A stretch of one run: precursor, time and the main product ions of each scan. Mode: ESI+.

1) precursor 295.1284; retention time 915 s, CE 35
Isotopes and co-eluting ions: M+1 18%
m/z: 277.095, 147.942, 120.017, 249.194, 259.878, 130.058, 286.162, 219.172, 220.094, 278.344
Relative: 1000, 853, 825, 154, 138, 117, 69, 55, 49, 45

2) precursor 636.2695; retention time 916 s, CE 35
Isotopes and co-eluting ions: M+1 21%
m/z: 324.826, 486.962, 618.361, 244.184, 342.996, 245.170, 342.267, 504.717, 306.923, 619.463, 481.294, 359.248, 358.239, 391.347, 600.419, 617.694, 517.377, 341.252, 533.185, 271.115, 289.019
Relative: 1000, 631, 285, 133, 101, 84, 72, 70, 67, 65, 59, 58, 57, 54, 46, 43, 40, 39, 38, 32, 31

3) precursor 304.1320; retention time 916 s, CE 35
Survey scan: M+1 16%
m/z: 154.954, 286.110, 127.008, 287.196, 215.100, 175.032, 150.053, 268.199, 247.160, 257.912, 229.040, 259.205, 187.067, 103.904, 295.145
Relative: 1000, 380, 182, 171, 160, 156, 106, 83, 69, 63, 47, 40, 38, 34, 33

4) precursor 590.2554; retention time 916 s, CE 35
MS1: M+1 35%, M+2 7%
m/z: 444.326, 573.321, 572.339, 315.061, 258.141, 275.988, 571.352, 555.361, 298.208, 554.454, 556.287, 373.456, 416.023, 223.139, 427.307, 579.278, 458.474, 372.207, 440.275, 342.179, 313.177, 292.278, 406.014, 344.276, 328.289, 341.149, 473.253, 530.315, 213.114, 410.428, 426.506, 545.524, 482.275, 379.221, 463.694, 553.436
Relative: 1000, 896, 507, 438, 363, 330, 273, 267, 228, 185, 112, 79, 78, 75, 75, 74, 66, 63, 55, 54, 53, 51, 51, 47, 46, 46, 45, 44, 42, 41, 40, 39, 38, 38, 37, 37

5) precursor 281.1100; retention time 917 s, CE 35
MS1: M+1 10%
m/z: 119.953, 263.048, 271.883, 264.109
Relative: 1000, 92, 75, 38

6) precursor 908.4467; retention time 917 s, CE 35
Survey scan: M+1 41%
m/z: 437.321, 890.457, 803.411, 765.516, 536.508, 788.787, 891.558, 569.669, 872.534, 419.457, 518.145, 655.700, 471.857, 350.310, 775.580, 708.269, 612.688
Relative: 1000, 830, 228, 112, 79, 71, 64, 52, 48, 45, 43, 40, 40, 34, 32, 31, 30

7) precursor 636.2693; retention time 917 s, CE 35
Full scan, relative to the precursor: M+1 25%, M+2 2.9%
m/z: 324.879, 486.938, 244.148, 618.354, 342.756, 359.274, 358.144, 617.596, 600.028, 504.794, 288.913, 619.271, 489.318, 536.267, 616.834, 270.904, 517.368, 473.300
Relative: 1000, 553, 206, 183, 84, 70, 54, 54, 48, 45, 43, 39, 38, 38, 37, 34, 33, 32

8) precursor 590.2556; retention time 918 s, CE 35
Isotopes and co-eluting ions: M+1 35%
m/z: 444.289, 573.289, 315.180, 258.084, 572.285, 276.098, 571.206, 556.420, 458.263, 427.140, 555.441, 298.179, 443.537, 241.070, 580.804, 554.369, 581.577, 410.218, 240.062, 223.089, 442.402, 386.443, 441.206, 426.262, 530.365, 459.270, 425.149, 359.133, 474.354, 403.211, 387.377, 378.189, 345.215, 337.945, 297.240
Relative: 1000, 845, 528, 520, 520, 452, 335, 308, 205, 160, 130, 120, 115, 105, 100, 95, 89, 89, 86, 85, 66, 53, 52, 46, 46, 42, 36, 34, 34, 34, 33, 31, 31, 30, 30

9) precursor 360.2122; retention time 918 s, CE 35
m/z: 213.118, 343.254, 229.063, 342.419, 325.013, 147.985, 227.242, 350.664, 324.402, 326.176, 226.250, 244.131
Relative: 1000, 631, 312, 306, 261, 76, 73, 65, 58, 53, 38, 37

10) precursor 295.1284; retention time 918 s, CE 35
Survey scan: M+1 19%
m/z: 277.114, 147.912, 120.087, 249.158, 260.157, 129.934, 286.149, 278.182, 247.989, 166.031, 259.175, 220.172
Relative: 1000, 983, 696, 238, 114, 85, 63, 59, 58, 40, 31, 31

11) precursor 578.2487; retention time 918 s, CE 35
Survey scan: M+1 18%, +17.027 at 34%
m/z: 559.357, 560.352, 445.245, 258.157, 387.425, 276.197, 351.290, 444.330, 569.284, 333.070, 350.244, 446.300, 349.223, 405.244, 259.023, 240.125, 541.331, 332.180, 542.380, 458.260, 459.237, 447.122, 235.292, 427.226, 344.324, 561.509, 448.199, 488.348, 303.209, 463.737, 217.046, 334.167, 417.300, 300.030, 443.433, 316.164
Relative: 1000, 518, 463, 235, 219, 185, 173, 125, 107, 102, 93, 90, 87, 78, 76, 73, 67, 65, 62, 61, 57, 57, 55, 53, 51, 50, 46, 45, 44, 42, 42, 42, 41, 35, 34, 33

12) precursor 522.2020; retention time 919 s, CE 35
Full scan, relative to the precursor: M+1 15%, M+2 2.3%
m/z: 486.911, 504.817, 325.063, 342.804, 503.230, 324.386, 162.948, 485.349
Relative: 1000, 927, 304, 113, 90, 50, 37, 36

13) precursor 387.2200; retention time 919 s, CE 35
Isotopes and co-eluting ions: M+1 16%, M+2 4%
m/z: 203.060, 369.198, 254.068, 272.029, 187.099, 288.235, 378.016, 253.040, 214.982, 274.025, 270.265, 217.211, 367.227, 370.171, 381.139, 268.227, 257.191, 182.999, 184.990, 256.117
Relative: 1000, 618, 421, 397, 278, 226, 151, 149, 128, 82, 81, 72, 44, 36, 34, 33, 33, 33, 31, 30

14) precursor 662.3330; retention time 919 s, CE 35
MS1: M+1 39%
m/z: 644.345, 436.277, 557.255, 645.426, 443.240, 418.221, 627.375, 626.367, 476.229, 539.322, 419.279, 425.265, 609.248, 522.193, 401.126, 549.475, 599.306, 313.320, 444.141, 540.325, 331.129, 512.128, 530.271, 515.384, 529.014, 600.117, 496.182, 400.207, 430.306, 330.368
Relative: 1000, 681, 358, 353, 343, 342, 231, 194, 182, 156, 133, 112, 94, 92, 85, 72, 64, 64, 63, 57, 53, 44, 41, 41, 39, 38, 37, 36, 34, 33

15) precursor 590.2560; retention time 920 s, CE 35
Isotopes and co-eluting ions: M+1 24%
m/z: 573.326, 444.216, 572.344, 315.087, 276.216, 258.079, 298.200, 571.365, 427.398, 556.260, 458.336, 555.121, 569.918, 241.136, 240.080, 425.813, 459.562, 418.238, 410.105, 546.024, 456.416, 417.377, 344.184, 393.737, 282.291, 460.747, 538.436, 438.304, 457.451, 504.182, 474.541, 581.527, 377.231, 442.278
Relative: 1000, 835, 501, 408, 327, 302, 182, 167, 158, 133, 127, 120, 95, 75, 69, 65, 58, 48, 48, 44, 44, 43, 43, 42, 41, 39, 38, 38, 37, 36, 35, 34, 33, 31

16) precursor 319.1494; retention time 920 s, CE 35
m/z: 301.034, 283.288, 295.976, 237.166, 254.267, 248.056, 302.132, 199.947, 309.807, 177.019, 244.305, 273.999, 200.902, 296.762, 205.910, 289.004, 157.952, 278.950, 265.166, 254.995, 142.127, 216.016, 175.141, 209.125, 233.121, 220.068, 275.339, 204.230, 258.996
Relative: 1000, 726, 329, 320, 295, 291, 269, 261, 192, 177, 149, 146, 121, 115, 111, 107, 100, 76, 75, 65, 55, 53, 49, 45, 40, 38, 37, 37, 34

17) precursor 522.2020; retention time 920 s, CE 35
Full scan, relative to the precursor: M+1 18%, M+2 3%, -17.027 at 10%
m/z: 486.787, 504.716, 324.871, 503.296, 342.863, 373.276, 485.232, 324.260, 513.044, 513.948, 485.930, 375.323
Relative: 1000, 836, 260, 182, 103, 83, 54, 50, 45, 35, 34, 31

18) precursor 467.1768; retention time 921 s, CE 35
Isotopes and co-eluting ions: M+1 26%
m/z: 449.221, 320.206, 431.318, 403.171, 302.068, 204.931, 217.133, 263.120, 303.102, 186.928
Relative: 1000, 513, 470, 232, 125, 103, 76, 58, 53, 40

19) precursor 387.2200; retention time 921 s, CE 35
m/z: 203.049, 254.072, 369.160, 187.143, 271.982, 378.006, 288.252, 270.190, 370.166, 215.159, 343.161, 253.163, 378.885, 365.009
Relative: 1000, 459, 404, 243, 179, 173, 172, 119, 83, 59, 52, 47, 41, 31

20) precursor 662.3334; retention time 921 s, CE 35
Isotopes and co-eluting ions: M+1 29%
m/z: 644.374, 436.302, 645.438, 557.416, 418.174, 627.236, 443.277, 476.270, 419.298, 539.283, 626.334, 401.200, 400.266, 549.256, 643.405, 514.089, 540.134, 331.192, 313.253, 581.377, 475.246, 411.337, 321.340, 522.425, 531.560, 444.380, 648.528, 515.326, 203.044, 312.144, 217.079
Relative: 1000, 664, 351, 299, 295, 221, 210, 179, 161, 147, 138, 111, 101, 89, 76, 69, 66, 60, 54, 50, 49, 47, 45, 44, 44, 43, 38, 37, 37, 34, 32

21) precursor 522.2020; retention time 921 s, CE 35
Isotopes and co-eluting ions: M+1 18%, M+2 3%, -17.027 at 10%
m/z: 506.120, 488.230, 487.525, 505.290, 504.412, 513.971, 325.888, 374.196, 511.405, 343.210, 435.532, 261.241, 324.833, 343.940, 263.034, 447.151, 266.854, 377.310, 367.227, 464.045, 375.132, 509.449, 408.319, 414.943, 468.491, 352.077, 419.292, 413.159, 335.766, 458.450, 451.991, 373.153, 459.221, 497.375, 389.284, 390.372
Relative: 1000, 875, 798, 487, 437, 347, 215, 205, 172, 138, 129, 105, 105, 102, 91, 87, 82, 70, 68, 68, 68, 63, 62, 59, 57, 56, 53, 52, 52, 52, 50, 49, 49, 46, 45, 45

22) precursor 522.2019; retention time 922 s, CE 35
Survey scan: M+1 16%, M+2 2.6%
m/z: 486.969, 504.876, 324.903, 504.169, 486.220, 503.255, 342.870, 512.817, 485.236, 457.101, 374.453, 458.254, 373.286, 472.390, 450.786
Relative: 1000, 864, 329, 225, 222, 203, 122, 76, 58, 51, 34, 31, 31, 31, 30

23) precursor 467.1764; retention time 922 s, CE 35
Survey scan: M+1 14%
m/z: 449.221, 320.047, 431.202, 403.281, 302.185, 205.029, 263.198, 217.104, 457.788, 421.207
Relative: 1000, 419, 363, 158, 151, 74, 71, 59, 56, 41

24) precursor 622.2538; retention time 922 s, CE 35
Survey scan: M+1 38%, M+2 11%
m/z: 324.931, 487.011, 603.472, 528.511, 604.362, 378.217, 585.326, 428.367, 504.789, 612.752, 506.349, 578.050, 306.706, 486.309, 586.286, 343.231, 489.316, 457.146, 433.655, 359.233, 300.002, 434.993, 519.608, 605.283, 576.371, 476.405, 512.394, 270.977, 450.674, 288.702, 475.424, 488.307, 504.095, 333.350, 391.309, 531.231
Relative: 1000, 654, 239, 224, 221, 132, 119, 105, 102, 76, 73, 72, 70, 67, 65, 64, 60, 57, 54, 54, 52, 49, 47, 45, 45, 44, 42, 42, 41, 41, 40, 38, 37, 36, 35, 34

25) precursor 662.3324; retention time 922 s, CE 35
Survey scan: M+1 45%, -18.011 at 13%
m/z: 644.333, 436.239, 645.327, 557.404, 418.220, 443.269, 627.331, 539.268, 419.317, 476.195, 626.429, 643.573, 540.302, 549.294, 400.147, 401.221, 425.241, 331.159, 522.192, 330.140, 444.310, 532.267, 608.285, 227.192, 512.300, 609.434, 494.295, 556.629, 475.270, 442.514, 321.217, 390.163, 415.447, 527.065
Relative: 1000, 676, 437, 329, 322, 279, 214, 209, 196, 189, 183, 136, 126, 114, 101, 93, 90, 81, 70, 64, 57, 54, 51, 49, 46, 43, 42, 42, 41, 38, 38, 38, 37, 32

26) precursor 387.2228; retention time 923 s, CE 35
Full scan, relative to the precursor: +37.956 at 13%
m/z: 203.173, 369.326, 254.094, 187.082, 272.106, 288.239, 377.905, 270.206, 370.272, 215.096, 321.028, 273.281, 210.931, 364.932, 347.058, 274.285, 243.063, 189.066, 378.834, 354.407
Relative: 1000, 481, 478, 388, 224, 196, 194, 112, 104, 63, 63, 58, 53, 47, 45, 41, 39, 34, 34, 31

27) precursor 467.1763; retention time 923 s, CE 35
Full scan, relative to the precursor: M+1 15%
m/z: 449.232, 431.135, 320.198, 403.184, 302.164, 205.080, 217.137, 263.094, 365.026
Relative: 1000, 470, 435, 157, 137, 86, 79, 61, 49

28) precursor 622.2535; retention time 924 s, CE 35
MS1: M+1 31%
m/z: 324.815, 486.857, 604.369, 528.283, 603.379, 529.069, 378.329, 504.735, 342.963, 605.250, 306.707, 300.017, 288.907, 488.823, 359.329, 435.086, 333.408, 332.260, 428.427, 507.305
Relative: 1000, 697, 218, 166, 163, 162, 104, 101, 99, 83, 61, 60, 56, 55, 42, 42, 42, 40, 31, 31

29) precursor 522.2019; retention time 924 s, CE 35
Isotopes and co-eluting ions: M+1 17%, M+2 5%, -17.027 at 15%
m/z: 488.023, 505.435, 506.133, 504.484, 486.481, 435.388, 487.296, 514.341, 513.740, 325.858, 374.208, 515.035, 448.121, 343.772, 325.068, 376.900, 216.991, 420.740, 479.401, 496.472, 377.726, 407.255, 459.792, 341.248, 409.403, 357.079, 324.385, 416.661, 260.274, 338.213, 442.385, 342.306, 359.402, 474.823, 403.253, 357.695
Relative: 1000, 976, 616, 320, 263, 261, 247, 238, 228, 194, 132, 121, 104, 102, 98, 91, 83, 74, 71, 70, 65, 64, 62, 58, 55, 54, 51, 50, 46, 45, 44, 44, 44, 40, 39, 38

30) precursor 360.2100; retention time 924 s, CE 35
m/z: 213.027, 343.098, 324.898, 229.075, 342.039, 185.091, 148.084, 228.265, 326.205, 227.052
Relative: 1000, 764, 494, 345, 221, 197, 73, 71, 38, 34

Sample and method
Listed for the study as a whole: food metagenome, blank sample
Mass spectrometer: LTQ-FT (Thermo Fisher Scientific)
Run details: food: Natto; organism: food metagenome
Dataset: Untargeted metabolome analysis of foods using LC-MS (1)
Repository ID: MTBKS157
